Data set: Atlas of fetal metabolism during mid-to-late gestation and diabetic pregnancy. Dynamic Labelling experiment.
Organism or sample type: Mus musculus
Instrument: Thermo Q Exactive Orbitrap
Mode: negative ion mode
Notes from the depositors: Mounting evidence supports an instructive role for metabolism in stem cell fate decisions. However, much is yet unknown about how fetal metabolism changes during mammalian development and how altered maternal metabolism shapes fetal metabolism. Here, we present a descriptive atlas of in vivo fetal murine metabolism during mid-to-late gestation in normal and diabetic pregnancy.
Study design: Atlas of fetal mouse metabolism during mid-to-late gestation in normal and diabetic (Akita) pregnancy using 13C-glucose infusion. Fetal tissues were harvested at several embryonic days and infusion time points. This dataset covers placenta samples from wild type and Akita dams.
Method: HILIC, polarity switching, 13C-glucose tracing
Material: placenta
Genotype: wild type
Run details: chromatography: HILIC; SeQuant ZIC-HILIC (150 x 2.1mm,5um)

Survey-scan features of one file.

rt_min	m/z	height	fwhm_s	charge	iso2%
10.95	246.056	1.6e4	47	-	-
11.01	180.925	1.6e4	51	-	-
11.01	197.957	1.0e4	124	-	-
11.01	234.921	8.8e3	13	-	-
11.06	246.897	2.5e4	47	-	-
11.06	293.898	2.0e4	172	-	-
11.06	223.116	1.1e4	14	-	-
11.06	366.843	1.1e4	107	-	-
11.06	452.817	9.5e3	97	-	-
11.12	368.998	1.8e4	14	-	-
11.12	300.884	1.1e4	94	-	-
11.18	352.860	1.3e4	27	-	-
11.18	319.898	7.2e3	31	-	-
11.23	462.065	2.3e4	14	-	-
11.23	386.845	1.3e4	111	-	-
11.23	453.951	9.0e3	101	-	-
11.29	499.920	1.4e4	118	-	-
11.29	161.092	1.4e4	17	-	-
11.35	131.081	1.3e5	27	-	-
11.35	189.123	3.5e4	17	-	-
11.35	260.928	1.8e4	172	-	-
11.35	146.965	1.1e4	20	-	-
11.35	171.074	1.1e4	23	-	-
11.35	460.845	9.6e3	97	-	-
11.40	402.994	4.1e4	17	-	-
11.40	585.045	3.6e4	17	-	-
11.40	350.859	2.2e4	60	-	-
11.40	156.920	1.8e4	44	-	-
11.40	131.035	1.7e4	47	-	-
11.40	284.866	1.3e4	27	-	-
11.40	116.920	8.7e3	74	-	-
11.40	127.014	7.8e3	60	-	-
11.40	194.982	7.6e3	91	-	-
11.46	192.910	1.3e5	50	-	-
11.46	196.902	1.0e5	53	-	-
11.46	118.925	7.7e4	50	-	-
11.46	273.882	7.0e4	53	-	-
11.46	99.924	6.8e4	57	-	-
11.46	543.964	6.5e4	16	-	-
11.46	442.016	6.3e4	16	-	-
